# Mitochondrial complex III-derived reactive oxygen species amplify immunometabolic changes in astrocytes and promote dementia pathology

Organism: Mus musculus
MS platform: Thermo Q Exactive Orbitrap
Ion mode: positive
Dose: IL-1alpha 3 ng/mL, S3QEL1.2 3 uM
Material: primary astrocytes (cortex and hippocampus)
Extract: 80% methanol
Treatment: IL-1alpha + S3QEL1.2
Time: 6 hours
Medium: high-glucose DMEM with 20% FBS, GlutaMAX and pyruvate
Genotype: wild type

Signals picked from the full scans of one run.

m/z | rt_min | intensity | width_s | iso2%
194.048 | 8.21 | 3.1e4 | 9 | -
153.090 | 8.23 | 1.3e5 | 65 | -
301.111 | 8.23 | 9.2e4 | 11 | -
222.108 | 8.23 | 5.4e4 | 16 | -
617.246 | 8.23 | 4.4e4 | 7 | -
503.154 | 8.23 | 4.2e4 | 14 | -
320.143 | 8.25 | 3.4e5 | 14 | 15
418.177 | 8.25 | 2.9e5 | 11 | 15
117.113 | 8.25 | 2.1e5 | 74 | -
119.016 | 8.25 | 1.5e5 | 15 | -
478.185 | 8.25 | 1.2e5 | 11 | 31
377.093 | 8.25 | 1.1e5 | 15 | -
279.058 | 8.25 | 9.3e4 | 19 | -
355.111 | 8.25 | 9.3e4 | 12 | -
266.059 | 8.25 | 6.9e4 | 22 | -
244.129 | 8.25 | 6.1e4 | 17 | -
399.075 | 8.25 | 5.9e4 | 12 | -
170.117 | 8.25 | 5.4e4 | 15 | -
279.116 | 8.25 | 4.3e4 | 10 | -
218.087 | 8.25 | 3.8e4 | 15 | -
257.134 | 8.25 | 3.4e4 | 9 | -
178.024 | 8.25 | 3.3e4 | 11 | -
170.082 | 8.25 | 3.2e4 | 11 | -
298.161 | 8.27 | 3.5e5 | 14 | 12
396.195 | 8.27 | 3.5e5 | 12 | 14
339.137 | 8.27 | 1.9e5 | 15 | -
200.076 | 8.27 | 1.3e5 | 14 | -
245.149 | 8.27 | 9.4e4 | 17 | -
136.043 | 8.27 | 8.0e4 | 14 | -
535.243 | 8.27 | 6.8e4 | 9 | -
500.180 | 8.27 | 6.2e4 | 10 | -
474.214 | 8.27 | 5.6e4 | 12 | -
364.093 | 8.27 | 5.0e4 | 16 | -
247.027 | 8.27 | 4.9e4 | 19 | -
203.077 | 8.27 | 4.4e4 | 6 | -
399.146 | 8.27 | 3.9e4 | 11 | -
274.064 | 8.27 | 3.8e4 | 10 | -
631.342 | 8.27 | 3.3e4 | 5 | -
156.102 | 8.29 | 2.7e5 | 15 | -
96.081 | 8.29 | 1.3e5 | 12 | -
260.097 | 8.29 | 8.1e4 | 16 | -
263.135 | 8.29 | 6.0e4 | 12 | -
237.196 | 8.29 | 5.2e4 | 87 | -
456.203 | 8.29 | 4.1e4 | 9 | -
252.083 | 8.29 | 4.0e4 | 16 | -
125.025 | 8.29 | 3.6e4 | 101 | -
476.170 | 8.29 | 3.4e4 | 10 | -
129.102 | 8.29 | 3.4e4 | 88 | -
224.056 | 8.29 | 3.2e4 | 22 | -
117.068 | 8.31 | 1.6e5 | 5 | -
187.108 | 8.31 | 5.1e4 | 21 | -
533.227 | 8.31 | 5.1e4 | 9 | -
169.133 | 8.31 | 4.1e4 | 86 | -
488.394 | 8.31 | 3.3e4 | 10 | -
394.179 | 8.33 | 3.8e5 | 11 | 15
372.197 | 8.33 | 3.3e5 | 11 | 16
116.075 | 8.33 | 3.1e5 | 15 | 58
315.140 | 8.33 | 2.0e5 | 11 | 18
219.097 | 8.33 | 1.8e5 | 17 | -
116.065 | 8.33 | 1.4e5 | 9 | -
416.161 | 8.33 | 1.4e5 | 11 | -
296.145 | 8.33 | 1.3e5 | 11 | -
116.077 | 8.33 | 9.4e4 | 14 | -
299.095 | 8.33 | 6.5e4 | 11 | -
270.148 | 8.33 | 5.7e4 | 24 | -
208.048 | 8.33 | 3.4e4 | 11 | -
198.087 | 8.35 | 2.4e5 | 16 | -
157.097 | 8.35 | 1.9e5 | 12 | -
370.182 | 8.35 | 1.5e5 | 9 | -
118.094 | 8.35 | 1.0e5 | 7 | -
306.081 | 8.35 | 9.5e4 | 14 | -
171.090 | 8.35 | 9.5e4 | 12 | -
337.121 | 8.35 | 8.5e4 | 14 | -
180.109 | 8.35 | 6.9e4 | 28 | -
375.077 | 8.35 | 6.7e4 | 11 | -
168.077 | 8.35 | 5.0e4 | 20 | -
628.324 | 8.35 | 4.4e4 | 10 | -
327.158 | 8.35 | 4.0e4 | 10 | -
501.139 | 8.35 | 3.8e4 | 10 | -
353.095 | 8.35 | 3.7e4 | 10 | -
340.096 | 8.35 | 3.3e4 | 10 | -
70.065 | 8.37 | 3.4e5 | 14 | -
192.074 | 8.37 | 3.0e5 | 16 | -
160.034 | 8.37 | 3.0e5 | 14 | -
392.163 | 8.37 | 1.5e5 | 9 | -
214.056 | 8.37 | 6.3e4 | 20 | -
414.145 | 8.37 | 6.1e4 | 7 | -
318.127 | 8.37 | 5.7e4 | 15 | -
359.103 | 8.37 | 5.6e4 | 14 | -
245.012 | 8.37 | 5.2e4 | 10 | -
284.098 | 8.37 | 4.5e4 | 16 | -
125.107 | 8.37 | 4.1e4 | 89 | -
390.148 | 8.37 | 3.9e4 | 6 | -
322.054 | 8.37 | 3.9e4 | 11 | -
368.166 | 8.37 | 3.5e4 | 7 | -
164.092 | 8.37 | 3.5e4 | 16 | -
242.062 | 8.37 | 3.3e4 | 15 | -
241.079 | 8.39 | 1.1e5 | 16 | -
160.097 | 8.39 | 1.1e5 | 16 | -
138.052 | 8.39 | 8.4e4 | 10 | -
167.055 | 8.39 | 6.5e4 | 82 | -
145.097 | 8.39 | 4.5e4 | 15 | -
239.087 | 8.41 | 3.3e5 | 15 | 12
261.069 | 8.41 | 1.2e5 | 15 | -
408.159 | 8.41 | 6.4e4 | 9 | -
286.033 | 8.41 | 5.5e4 | 23 | -
198.061 | 8.41 | 4.9e4 | 16 | -
165.058 | 8.41 | 3.4e4 | 10 | -
313.124 | 8.41 | 3.1e4 | 13 | -
146.165 | 8.43 | 3.2e5 | 92 | -
384.161 | 8.43 | 5.7e4 | 9 | -
404.127 | 8.43 | 5.5e4 | 8 | -
428.125 | 8.43 | 5.2e4 | 10 | -
386.177 | 8.43 | 4.2e4 | 8 | -
382.145 | 8.43 | 3.4e4 | 5 | -
186.076 | 8.43 | 3.1e4 | 28 | -
158.092 | 8.45 | 1.8e5 | 14 | -
406.143 | 8.45 | 9.4e4 | 9 | -
328.160 | 8.45 | 8.3e4 | 10 | -
329.119 | 8.45 | 7.7e4 | 10 | -
111.092 | 8.45 | 4.9e4 | 89 | -
308.109 | 8.45 | 4.8e4 | 9 | -
430.141 | 8.45 | 3.8e4 | 9 | -
311.058 | 8.45 | 3.7e4 | 8 | -
327.103 | 8.45 | 3.4e4 | 6 | -
174.014 | 8.47 | 1.5e5 | 15 | -
243.095 | 8.47 | 1.4e5 | 14 | -
258.991 | 8.47 | 9.7e4 | 17 | -
332.106 | 8.47 | 8.2e4 | 13 | -
220.043 | 8.47 | 3.9e4 | 19 | -
310.124 | 8.47 | 3.7e4 | 10 | -
351.101 | 8.47 | 3.4e4 | 11 | -
303.056 | 8.47 | 3.2e4 | 5 | -
204.086 | 8.50 | 9.0e4 | 16 | -
373.083 | 8.50 | 6.1e4 | 13 | -
201.073 | 8.50 | 5.6e4 | 15 | -
302.046 | 8.50 | 5.4e4 | 16 | -
221.113 | 8.50 | 5.0e4 | 15 | -
325.038 | 8.50 | 4.6e4 | 11 | -
420.123 | 8.50 | 3.7e4 | 8 | -
294.043 | 8.52 | 5.3e4 | 15 | -
192.944 | 8.52 | 4.2e4 | 15 | -
215.040 | 8.52 | 4.1e4 | 17 | -
210.196 | 8.52 | 3.8e4 | 60 | -
231.170 | 8.52 | 3.7e4 | 13 | -
235.066 | 8.54 | 1.5e5 | 13 | -
294.093 | 8.54 | 1.2e5 | 17 | -
209.052 | 8.54 | 9.5e4 | 17 | -
257.048 | 8.54 | 7.8e4 | 14 | -
165.045 | 8.54 | 5.0e4 | 12 | -
344.070 | 8.54 | 4.3e4 | 14 | -
288.203 | 8.54 | 3.3e4 | 15 | -
278.023 | 8.54 | 3.1e4 | 13 | -
141.066 | 8.56 | 3.5e5 | 19 | -
107.967 | 8.56 | 2.2e5 | 29 | -
253.067 | 8.56 | 1.7e5 | 15 | -
275.048 | 8.56 | 9.3e4 | 14 | -
148.993 | 8.56 | 9.2e4 | 28 | -
175.022 | 8.56 | 6.6e4 | 20 | -
123.941 | 8.56 | 4.0e4 | 22 | -
165.043 | 8.56 | 3.7e4 | 18 | -
207.028 | 8.56 | 3.5e4 | 30 | -
319.000 | 8.56 | 3.2e4 | 12 | -
316.025 | 8.58 | 9.2e4 | 13 | -
208.025 | 8.58 | 5.4e4 | 24 | -
223.041 | 8.60 | 8.2e4 | 18 | -
280.139 | 8.60 | 6.0e4 | 26 | -
202.056 | 8.60 | 5.5e4 | 33 | -
265.052 | 8.60 | 4.2e4 | 17 | -
348.039 | 8.60 | 3.5e4 | 15 | -
256.016 | 8.60 | 3.3e4 | 20 | -
207.124 | 8.60 | 3.2e4 | 30 | -
197.004 | 8.60 | 3.1e4 | 17 | -
206.027 | 8.62 | 3.8e5 | 23 | -
247.004 | 8.64 | 3.6e5 | 17 | 13
143.081 | 8.64 | 7.8e4 | 49 | -
312.111 | 8.64 | 4.6e4 | 19 | -
243.983 | 8.64 | 4.4e4 | 18 | -
262.977 | 8.64 | 4.3e4 | 18 | -
306.028 | 8.64 | 4.3e4 | 17 | -
288.029 | 8.64 | 3.6e4 | 27 | -
144.927 | 8.67 | 5.3e4 | 20 | -
263.027 | 8.67 | 3.9e4 | 23 | -
128.953 | 8.69 | 3.3e5 | 16 | -
155.045 | 8.69 | 1.3e5 | 14 | -
227.113 | 8.69 | 3.1e4 | 20 | -
189.123 | 8.71 | 3.5e5 | 13 | -
329.006 | 8.71 | 1.3e5 | 18 | -
196.097 | 8.71 | 9.6e4 | 13 | -
164.930 | 8.71 | 8.1e4 | 27 | -
244.129 | 8.71 | 4.7e4 | 14 | -
310.176 | 8.71 | 4.6e4 | 16 | -
168.946 | 8.71 | 3.1e4 | 14 | -
128.070 | 8.73 | 1.6e5 | 171 | -
186.995 | 8.73 | 3.4e4 | 18 | -
165.045 | 8.73 | 3.2e4 | 8 | -
369.213 | 8.75 | 2.5e5 | 14 | -
162.107 | 8.75 | 2.3e5 | 10 | -
211.105 | 8.75 | 1.1e5 | 13 | -
368.057 | 8.75 | 6.7e4 | 12 | -
